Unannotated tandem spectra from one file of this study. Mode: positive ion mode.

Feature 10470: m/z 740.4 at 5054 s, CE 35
{675.3: 25, 695.3: 19, 697.3: 46, 720.3: 19, 721.3: 67, 722.2: 43, 723.4: 45, 724.3: 43, 725.2: 46, 726.2: 40, 727.1: 68, 728.0: 100, 729.0: 21, 730.9: 25}

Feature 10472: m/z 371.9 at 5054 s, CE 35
{284.1: 25, 306.7: 26, 313.7: 29, 327.9: 54, 330.2: 33, 347.8: 24, 353.1: 73, 354.1: 49, 355.0: 31, 359.7: 36, 360.3: 24, 362.9: 40, 368.6: 31, 371.6: 100}

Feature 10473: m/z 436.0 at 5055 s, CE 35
{325.6: 19, 346.0: 53, 347.0: 30, 362.4: 44, 363.8: 22, 364.5: 24, 378.0: 20, 392.0: 20, 400.3: 23, 410.2: 31, 418.1: 100, 427.2: 42, 428.1: 36, 435.7: 36}

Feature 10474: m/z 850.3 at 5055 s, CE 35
{639.4: 32, 736.4: 33, 784.1: 33, 788.3: 73, 805.5: 38, 830.3: 100, 831.9: 33, 832.7: 43, 834.2: 59, 835.5: 57, 836.2: 56, 837.2: 64, 838.3: 84, 839.8: 82}

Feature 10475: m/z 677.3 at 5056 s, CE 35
{467.6: 27, 503.7: 22, 509.0: 21, 513.6: 21, 586.6: 21, 606.6: 30, 616.4: 34, 657.2: 39, 658.4: 100, 659.4: 95, 660.4: 23, 662.4: 44, 665.2: 92, 667.2: 31}

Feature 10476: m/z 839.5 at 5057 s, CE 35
{548.5: 9, 753.6: 25, 758.5: 14, 759.7: 10, 765.3: 9, 770.8: 81, 774.8: 17, 796.3: 12, 819.3: 19, 821.4: 43, 822.6: 27, 823.4: 16, 824.0: 10, 826.2: 100}

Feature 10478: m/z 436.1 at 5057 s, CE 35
{345.8: 87, 347.0: 40, 363.0: 41, 363.8: 42, 376.2: 37, 378.2: 44, 391.2: 33, 392.2: 44, 400.2: 27, 418.0: 100, 419.0: 82, 425.9: 38, 427.0: 64, 436.1: 49}

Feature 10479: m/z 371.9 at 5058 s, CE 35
{299.9: 41, 314.3: 35, 315.8: 29, 328.0: 42, 344.5: 30, 348.8: 34, 353.3: 63, 354.2: 45, 355.3: 33, 359.8: 38, 362.9: 100, 365.8: 33, 369.3: 36, 372.0: 62}

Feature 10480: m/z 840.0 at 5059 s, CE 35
{685.5: 14, 753.0: 14, 758.6: 15, 759.7: 17, 764.9: 24, 765.7: 16, 770.0: 20, 771.0: 59, 822.1: 22, 822.9: 16, 824.9: 29, 826.3: 100, 826.9: 17, 828.1: 17}

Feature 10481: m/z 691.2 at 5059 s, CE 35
{607.9: 36, 629.9: 28, 632.2: 31, 633.4: 22, 646.7: 20, 647.6: 20, 648.6: 26, 672.8: 100, 673.7: 41, 676.4: 64, 677.2: 64, 678.2: 45, 679.3: 41, 681.7: 93}

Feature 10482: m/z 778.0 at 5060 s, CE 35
{704.9: 17, 710.7: 100, 713.1: 15, 715.8: 14, 757.6: 15, 758.7: 16, 759.4: 27, 760.3: 19, 761.6: 35, 762.7: 40, 763.9: 21, 764.6: 21, 765.6: 51, 766.5: 49}

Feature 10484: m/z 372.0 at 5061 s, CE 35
{299.9: 28, 315.9: 29, 327.8: 100, 328.8: 41, 334.2: 29, 348.0: 29, 353.5: 58, 354.3: 60, 359.6: 29, 362.7: 85, 363.6: 31, 365.6: 41, 369.6: 32, 372.1: 83}
